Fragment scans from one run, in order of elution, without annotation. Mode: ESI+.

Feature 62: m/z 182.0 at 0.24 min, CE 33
DOMINANT	133.1, 134.0
MAJOR	135.1, 163.9
MINOR	163.3, 165.1
TRACE	136.1

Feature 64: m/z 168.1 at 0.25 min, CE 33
DOMINANT	149.2, 149.9, 151.1
MAJOR	121.0
MINOR	121.9, 122.9, 134.9, 139.1, 140.1, 168.0

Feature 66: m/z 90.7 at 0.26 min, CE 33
DOMINANT	90.9
MINOR	61.9, 73.0

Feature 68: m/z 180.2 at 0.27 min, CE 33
DOMINANT	133.0, 133.9, 163.1
MINOR	132.3, 135.1, 151.1, 161.0, 161.9

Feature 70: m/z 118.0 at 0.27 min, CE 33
DOMINANT	118.1
MINOR	100.0
TRACE	72.0, 73.9, 74.8, 85.1, 88.9, 98.8, 100.9

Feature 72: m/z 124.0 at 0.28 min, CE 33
DOMINANT	106.8
MAJOR	123.9
MINOR	67.8

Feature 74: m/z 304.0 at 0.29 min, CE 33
DOMINANT	286.8
MAJOR	199.1

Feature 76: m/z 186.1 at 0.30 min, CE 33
DOMINANT	167.0, 168.1, 168.9
MAJOR	109.9, 169.9
MINOR	94.9, 139.0, 143.0, 149.1, 151.0, 157.0, 158.2
TRACE	123.1, 137.9, 150.2, 154.1

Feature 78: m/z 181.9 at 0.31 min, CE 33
DOMINANT	132.9, 133.9
MAJOR	135.0, 163.8
MINOR	135.9, 162.9

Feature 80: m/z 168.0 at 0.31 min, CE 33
DOMINANT	149.9, 151.1
MAJOR	121.0, 149.0
MINOR	121.9, 123.0, 134.9, 139.0, 139.9
TRACE	132.0

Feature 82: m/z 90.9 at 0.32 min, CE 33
DOMINANT	90.8
MINOR	61.9, 72.9
TRACE	72.0, 73.9

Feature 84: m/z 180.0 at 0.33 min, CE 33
DOMINANT	163.0
MAJOR	133.0, 134.0
MINOR	132.0, 135.1, 150.9, 160.9, 161.9
TRACE	146.8

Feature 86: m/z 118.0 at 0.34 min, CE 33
DOMINANT	118.0
TRACE	71.9, 73.0, 73.9, 74.9, 84.9, 98.9, 99.8, 100.9

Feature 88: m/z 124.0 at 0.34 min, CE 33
DOMINANT	106.9
MAJOR	124.0
MINOR	67.8

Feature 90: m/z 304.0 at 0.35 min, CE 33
DOMINANT	286.9
MINOR	199.0

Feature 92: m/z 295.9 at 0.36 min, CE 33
DOMINANT	262.8, 276.9, 277.9, 280.7
MAJOR	263.8
MINOR	212.0, 225.2, 235.0, 250.1, 259.3, 266.9, 279.0, 282.0, 295.8
TRACE	179.0, 249.0, 251.1, 260.3, 268.9

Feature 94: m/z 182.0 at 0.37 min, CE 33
DOMINANT	134.0
MAJOR	133.0, 134.9, 164.0
MINOR	136.0, 163.3, 165.0

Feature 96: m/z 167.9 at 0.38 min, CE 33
DOMINANT	150.0, 151.1
MAJOR	120.9, 149.0
MINOR	122.1, 123.1, 135.0, 138.9, 140.0
TRACE	148.2

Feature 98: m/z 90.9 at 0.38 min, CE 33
DOMINANT	91.0
MINOR	72.9
TRACE	61.8

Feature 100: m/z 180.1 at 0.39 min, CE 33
DOMINANT	134.0, 163.0
MAJOR	132.9, 162.1
MINOR	132.0, 135.0, 151.0, 160.9
TRACE	146.9

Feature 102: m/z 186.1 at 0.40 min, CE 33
DOMINANT	167.0, 169.0
MAJOR	110.1, 168.0, 170.0
MINOR	94.8, 139.0, 149.1, 151.1, 156.9
TRACE	138.0, 140.1, 157.9

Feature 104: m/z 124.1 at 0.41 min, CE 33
DOMINANT	107.0
MAJOR	123.9
MINOR	67.9

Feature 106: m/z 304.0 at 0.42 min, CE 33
DOMINANT	286.9
MAJOR	199.1
MINOR	286.3

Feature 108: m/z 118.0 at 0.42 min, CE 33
DOMINANT	118.0
TRACE	71.9, 73.9, 74.7, 84.8, 90.0, 98.9, 100.0, 101.0

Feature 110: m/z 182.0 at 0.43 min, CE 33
DOMINANT	134.0
MAJOR	133.0, 135.0, 163.8
MINOR	136.1, 163.0
TRACE	165.0

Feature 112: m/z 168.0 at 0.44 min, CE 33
DOMINANT	150.0, 151.0
MAJOR	121.0, 149.0
MINOR	121.9, 123.0, 131.8, 139.0, 140.0, 168.0
TRACE	130.8, 134.8

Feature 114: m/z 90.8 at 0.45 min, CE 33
DOMINANT	90.9
MINOR	61.7, 72.8

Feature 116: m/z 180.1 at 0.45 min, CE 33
DOMINANT	134.0, 163.1
MAJOR	133.1, 162.1
MINOR	132.0, 135.0, 151.1, 161.0
TRACE	146.8

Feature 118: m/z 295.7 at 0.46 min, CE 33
DOMINANT	262.9, 277.0, 280.8
MAJOR	278.2
MINOR	212.1, 222.9, 245.4, 259.2, 264.0, 276.4, 279.1, 282.0, 295.8
TRACE	211.5, 220.7, 249.1, 251.1, 266.8

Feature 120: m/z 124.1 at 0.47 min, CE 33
DOMINANT	107.0
MAJOR	123.9
MINOR	67.9

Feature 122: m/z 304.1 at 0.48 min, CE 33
DOMINANT	286.9
MAJOR	198.9
MINOR	286.1

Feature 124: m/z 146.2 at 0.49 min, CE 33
DOMINANT	129.0
MAJOR	71.9, 74.9
MINOR	112.0, 146.0

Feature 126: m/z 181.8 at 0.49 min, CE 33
DOMINANT	134.0
MAJOR	133.1, 135.1, 164.0
MINOR	163.2
TRACE	136.1, 165.2

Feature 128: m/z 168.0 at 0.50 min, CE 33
DOMINANT	150.0, 151.1
MAJOR	121.0, 149.0
MINOR	122.1, 123.1, 134.9, 138.9, 140.0

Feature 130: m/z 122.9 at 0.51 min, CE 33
DOMINANT	104.8, 122.9

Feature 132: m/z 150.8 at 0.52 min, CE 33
DOMINANT	132.9
MINOR	150.9

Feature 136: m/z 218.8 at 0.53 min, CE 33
DOMINANT	200.9
MAJOR	218.8

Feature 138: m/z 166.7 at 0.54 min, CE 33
DOMINANT	148.0, 148.9
MAJOR	134.9
MINOR	121.0, 122.8, 138.1, 139.1, 166.9

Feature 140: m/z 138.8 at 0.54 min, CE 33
DOMINANT	121.0, 139.0
MAJOR	92.8, 119.8, 129.6
MINOR	68.9, 82.8, 95.0, 96.0, 97.0, 108.9, 109.9, 110.8, 127.0

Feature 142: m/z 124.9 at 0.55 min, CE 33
DOMINANT	106.8
MAJOR	105.9, 124.9

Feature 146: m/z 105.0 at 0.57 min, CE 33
DOMINANT	87.0
MAJOR	104.8

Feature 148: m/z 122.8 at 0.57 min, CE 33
DOMINANT	104.8
MINOR	123.0

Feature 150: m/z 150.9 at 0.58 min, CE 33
DOMINANT	132.9
MINOR	150.8

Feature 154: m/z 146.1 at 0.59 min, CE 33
DOMINANT	129.0
MAJOR	71.9, 74.9
MINOR	112.0
TRACE	146.1

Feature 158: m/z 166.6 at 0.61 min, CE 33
DOMINANT	147.8, 148.9
MAJOR	101.9, 135.0, 167.0
MINOR	103.9, 119.7, 121.0, 123.0, 134.2, 139.1
TRACE	138.1, 158.2

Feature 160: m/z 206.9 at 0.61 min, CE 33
DOMINANT	122.8

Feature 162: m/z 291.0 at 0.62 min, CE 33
DOMINANT	206.8

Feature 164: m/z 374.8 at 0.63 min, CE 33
DOMINANT	290.8

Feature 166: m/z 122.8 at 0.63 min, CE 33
DOMINANT	122.9

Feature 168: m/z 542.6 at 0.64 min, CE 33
DOMINANT	458.6
MAJOR	290.9
MINOR	374.7

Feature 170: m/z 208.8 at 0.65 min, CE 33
DOMINANT	122.9, 124.8
MAJOR	192.0
MINOR	123.8, 190.9

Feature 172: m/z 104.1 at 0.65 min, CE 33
DOMINANT	103.9

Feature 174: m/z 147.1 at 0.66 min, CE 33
DOMINANT	129.8

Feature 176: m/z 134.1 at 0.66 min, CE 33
DOMINANT	115.9
MAJOR	87.0, 88.0
MINOR	134.0

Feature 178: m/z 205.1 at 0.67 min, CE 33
DOMINANT	187.1
MAJOR	169.9
MINOR	169.0, 186.1

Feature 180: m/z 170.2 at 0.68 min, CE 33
DOMINANT	152.0
MAJOR	77.8, 151.0
MINOR	72.0, 73.9, 88.8, 124.9, 140.9, 142.1, 143.0, 152.9, 170.1
TRACE	102.1, 123.0, 133.1, 134.0

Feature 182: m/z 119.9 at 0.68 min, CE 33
DOMINANT	73.9, 101.9
MAJOR	120.0

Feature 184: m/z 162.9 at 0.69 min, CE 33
DOMINANT	59.8, 102.8, 107.0, 131.9
MAJOR	101.9, 105.9, 116.9, 144.1, 145.0, 163.0
MINOR	84.0, 84.9, 89.0, 104.0, 120.0, 121.1, 126.8, 129.9, 134.0, 135.0, 146.1, 148.9

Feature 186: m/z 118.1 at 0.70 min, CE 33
DOMINANT	118.0
TRACE	99.0, 99.9

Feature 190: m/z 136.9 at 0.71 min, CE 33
DOMINANT	118.8
MAJOR	90.8
MINOR	108.8, 137.1

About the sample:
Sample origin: Nicotiana tabacum
Sample: material: leaf; method: LC-MS positive ion mode, Thermo LTQ; strain: White Burley
Dataset: M-CMV infected Nicotiana tabacum
Accession: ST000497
